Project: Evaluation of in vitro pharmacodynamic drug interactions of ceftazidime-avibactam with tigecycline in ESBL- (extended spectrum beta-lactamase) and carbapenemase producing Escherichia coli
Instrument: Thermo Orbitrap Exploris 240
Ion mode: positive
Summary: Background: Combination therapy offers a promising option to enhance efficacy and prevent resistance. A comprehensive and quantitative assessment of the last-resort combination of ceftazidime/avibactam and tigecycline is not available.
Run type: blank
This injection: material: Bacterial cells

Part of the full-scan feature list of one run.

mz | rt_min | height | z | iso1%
255.134 | 18.19 | 1.4e4 | - | -
123.103 | 18.19 | 1.3e4 | - | -
143.089 | 18.19 | 1.3e4 | - | -
807.103 | 18.21 | 1.5e4 | - | -
101.079 | 18.23 | 1.6e4 | - | -
791.590 | 18.24 | 3.7e4 | - | -
835.873 | 18.24 | 2.2e4 | - | -
864.643 | 18.26 | 2.2e4 | - | -
310.176 | 18.26 | 1.4e4 | - | -
806.602 | 18.27 | 3.5e4 | - | -
849.631 | 18.27 | 1.6e4 | - | -
628.498 | 18.27 | 1.3e4 | - | -
835.372 | 18.30 | 2.3e4 | - | -
856.636 | 18.30 | 1.4e4 | - | -
82.945 | 18.32 | 1.5e4 | - | -
168.113 | 18.32 | 1.3e4 | - | -
116.068 | 18.33 | 4.0e4 | - | -
222.124 | 18.33 | 1.6e4 | - | -
243.189 | 18.33 | 1.4e4 | - | -
665.460 | 18.33 | 1.3e4 | - | -
513.419 | 18.33 | 1.3e4 | - | -
806.099 | 18.35 | 2.3e4 | - | -
821.613 | 18.35 | 1.7e4 | - | -
798.596 | 18.35 | 1.5e4 | - | -
690.267 | 18.35 | 1.4e4 | - | -
195.113 | 18.37 | 6.5e4 | - | -
821.363 | 18.37 | 2.1e4 | - | -
778.914 | 18.37 | 1.6e4 | - | -
835.622 | 18.38 | 2.6e4 | - | -
798.262 | 18.38 | 2.2e4 | - | -
332.321 | 18.38 | 1.7e4 | - | -
251.185 | 18.38 | 1.4e4 | - | -
182.129 | 18.38 | 1.3e4 | - | -
158.117 | 18.40 | 1.3e5 | - | -
117.067 | 18.40 | 2.0e4 | - | -
836.956 | 18.40 | 1.7e4 | - | -
701.525 | 18.41 | 1.6e4 | - | -
778.580 | 18.43 | 1.7e4 | - | -
153.138 | 18.43 | 1.4e4 | - | -
332.317 | 18.44 | 2.0e4 | - | -
835.120 | 18.44 | 1.5e4 | - | -
173.074 | 18.44 | 1.4e4 | - | -
229.199 | 18.44 | 1.2e4 | - | -
193.097 | 18.46 | 1.2e4 | - | -
96.055 | 18.49 | 1.4e4 | - | -
84.044 | 18.51 | 7.7e4 | - | -
849.882 | 18.51 | 2.6e4 | - | -
180.077 | 18.51 | 1.5e4 | - | -
131.053 | 18.52 | 1.8e4 | - | -
259.107 | 18.52 | 1.4e4 | - | -
195.113 | 18.54 | 5.9e4 | 1 | 17
720.873 | 18.55 | 1.6e4 | - | -
90.976 | 18.55 | 1.4e4 | - | -
107.967 | 18.55 | 1.4e4 | - | -
194.092 | 18.55 | 1.3e4 | - | -
332.342 | 18.57 | 2.5e4 | - | -
228.419 | 18.57 | 2.0e4 | - | -
686.200 | 18.57 | 1.6e4 | - | -
131.089 | 18.57 | 1.5e4 | - | -
190.126 | 18.57 | 1.4e4 | - | -
153.138 | 18.57 | 1.4e4 | - | -
332.342 | 18.58 | 1.9e4 | - | -
864.392 | 18.58 | 1.6e4 | - | -
224.128 | 18.58 | 1.4e4 | - | -
73.076 | 18.58 | 1.4e4 | - | -
252.134 | 18.58 | 1.3e4 | - | -
740.220 | 18.60 | 2.4e4 | - | -
759.567 | 18.60 | 2.3e4 | - | -
332.320 | 18.60 | 2.2e4 | - | -
583.595 | 18.60 | 1.5e4 | - | -
575.490 | 18.60 | 1.4e4 | - | -
200.972 | 18.60 | 1.4e4 | - | -
604.384 | 18.60 | 1.3e4 | - | -
835.371 | 18.61 | 2.0e4 | - | -
186.221 | 18.61 | 1.3e4 | - | -
567.572 | 18.61 | 1.3e4 | - | -
106.050 | 18.63 | 1.6e5 | - | -
247.111 | 18.63 | 1.9e4 | - | -
96.055 | 18.64 | 1.3e4 | - | -
60.044 | 18.66 | 3.4e5 | - | -
76.039 | 18.66 | 1.8e5 | - | -
174.076 | 18.66 | 1.6e4 | - | -
74.060 | 18.67 | 2.0e5 | - | -
332.317 | 18.67 | 2.5e4 | - | -
68.049 | 18.67 | 1.5e4 | - | -
435.295 | 18.67 | 1.4e4 | - | -
64.016 | 18.69 | 1.6e4 | - | -
701.191 | 18.69 | 1.4e4 | - | -
139.049 | 18.69 | 1.4e4 | - | -
628.498 | 18.69 | 1.4e4 | - | -
82.945 | 18.69 | 1.3e4 | - | -
254.161 | 18.69 | 1.3e4 | - | -
228.232 | 18.69 | 1.2e4 | - | -
117.067 | 18.71 | 1.6e4 | - | -
229.199 | 18.71 | 1.3e4 | - | -
473.251 | 18.72 | 1.5e4 | - | -
316.223 | 18.72 | 1.3e4 | - | -
132.104 | 18.74 | 2.9e4 | - | -
89.071 | 18.74 | 1.3e4 | - | -
178.134 | 18.74 | 1.3e4 | - | -
797.927 | 18.75 | 1.8e4 | - | -
176.082 | 18.75 | 1.5e4 | - | -
332.343 | 18.77 | 2.8e4 | - | -
251.185 | 18.77 | 1.8e4 | - | -
195.113 | 18.78 | 6.6e4 | - | -
177.077 | 18.78 | 1.9e4 | - | -
196.126 | 18.78 | 1.5e4 | - | -
112.050 | 18.80 | 1.4e4 | - | -
117.067 | 18.81 | 1.7e4 | - | -
178.086 | 18.81 | 1.3e4 | - | -
236.139 | 18.85 | 1.7e4 | - | -
798.596 | 18.85 | 1.7e4 | - | -
122.078 | 18.85 | 1.4e4 | - | -
720.538 | 18.85 | 1.4e4 | - | -
178.097 | 18.85 | 1.3e4 | - | -
180.077 | 18.86 | 1.9e4 | - | -
156.072 | 18.86 | 1.6e4 | - | -
356.218 | 18.86 | 1.3e4 | - | -
181.097 | 18.88 | 5.1e4 | - | -
610.183 | 18.88 | 1.4e4 | - | -
252.134 | 18.88 | 1.4e4 | - | -
89.042 | 18.88 | 1.4e4 | - | -
200.164 | 18.88 | 1.4e4 | - | -
74.060 | 18.89 | 1.8e5 | - | -
817.609 | 18.89 | 1.6e4 | 3 | 116
527.849 | 18.89 | 1.4e4 | - | -
182.137 | 18.89 | 1.3e4 | - | -
243.189 | 18.89 | 1.2e4 | - | -
575.490 | 18.91 | 1.3e4 | - | -
520.332 | 18.92 | 1.4e4 | - | -
288.157 | 18.92 | 1.3e4 | - | -
581.571 | 18.94 | 1.6e4 | - | -
130.050 | 18.95 | 2.6e5 | - | -
195.113 | 18.95 | 6.4e4 | - | -
473.250 | 18.95 | 1.4e4 | - | -
701.525 | 18.97 | 2.0e4 | - | -
112.896 | 18.97 | 1.2e4 | - | -
285.144 | 18.99 | 1.7e4 | - | -
100.050 | 18.99 | 1.5e4 | - | -
142.086 | 19.00 | 1.7e5 | - | -
123.103 | 19.00 | 1.5e4 | - | -
571.460 | 19.00 | 1.4e4 | - | -
192.077 | 19.00 | 1.3e4 | - | -
836.956 | 19.02 | 1.9e4 | - | -
322.222 | 19.02 | 1.6e4 | - | -
304.165 | 19.02 | 1.5e4 | - | -
208.108 | 19.02 | 1.4e4 | - | -
68.049 | 19.02 | 1.3e4 | - | -
720.872 | 19.03 | 2.0e4 | - | -
212.147 | 19.03 | 1.3e4 | - | -
102.128 | 19.05 | 3.6e5 | - | -
759.901 | 19.05 | 2.2e4 | - | -
733.547 | 19.05 | 1.6e4 | - | -
665.459 | 19.05 | 1.6e4 | - | -
173.074 | 19.05 | 1.5e4 | - | -
254.161 | 19.05 | 1.4e4 | - | -
225.126 | 19.05 | 1.2e4 | - | -
158.154 | 19.06 | 1.8e4 | - | -
126.091 | 19.06 | 1.7e4 | - | -
222.123 | 19.06 | 1.5e4 | - | -
96.055 | 19.06 | 1.4e4 | - | -
195.113 | 19.08 | 7.2e4 | - | -
74.060 | 19.09 | 1.9e5 | - | -
84.081 | 19.09 | 1.2e5 | - | -
332.318 | 19.09 | 2.8e4 | - | -
190.126 | 19.09 | 1.5e4 | - | -
64.016 | 19.09 | 1.5e4 | - | -
567.573 | 19.09 | 1.5e4 | - | -
837.290 | 19.11 | 2.5e4 | - | -
817.608 | 19.11 | 1.4e4 | - | -
105.074 | 19.11 | 1.2e4 | - | -
130.050 | 19.12 | 2.7e5 | - | -
117.067 | 19.12 | 1.9e4 | - | -
175.086 | 19.12 | 1.5e4 | - | -
228.232 | 19.12 | 1.4e4 | - | -
227.175 | 19.12 | 1.3e4 | - | -
304.288 | 19.14 | 1.5e4 | - | -
132.098 | 19.14 | 1.5e4 | - | -
354.238 | 19.14 | 1.5e4 | - | -
153.138 | 19.14 | 1.5e4 | - | -
195.087 | 19.14 | 1.4e4 | - | -
178.086 | 19.14 | 1.4e4 | - | -
497.424 | 19.14 | 1.3e4 | - | -
139.050 | 19.14 | 1.3e4 | - | -
327.201 | 19.14 | 1.2e4 | - | -
74.096 | 19.16 | 2.5e5 | - | -
332.319 | 19.16 | 3.3e4 | - | -
213.087 | 19.16 | 1.5e4 | - | -
273.181 | 19.16 | 1.4e4 | - | -
817.275 | 19.17 | 1.7e4 | - | -
207.087 | 19.17 | 1.5e4 | - | -
318.181 | 19.19 | 1.3e4 | - | -
685.434 | 19.20 | 1.7e4 | - | -
836.622 | 19.20 | 1.4e4 | - | -
195.113 | 19.22 | 7.0e4 | - | -
112.112 | 19.22 | 1.5e4 | - | -
222.124 | 19.22 | 1.4e4 | - | -
778.914 | 19.24 | 2.0e4 | - | -
662.497 | 19.24 | 1.5e4 | - | -
227.081 | 19.24 | 1.3e4 | - | -
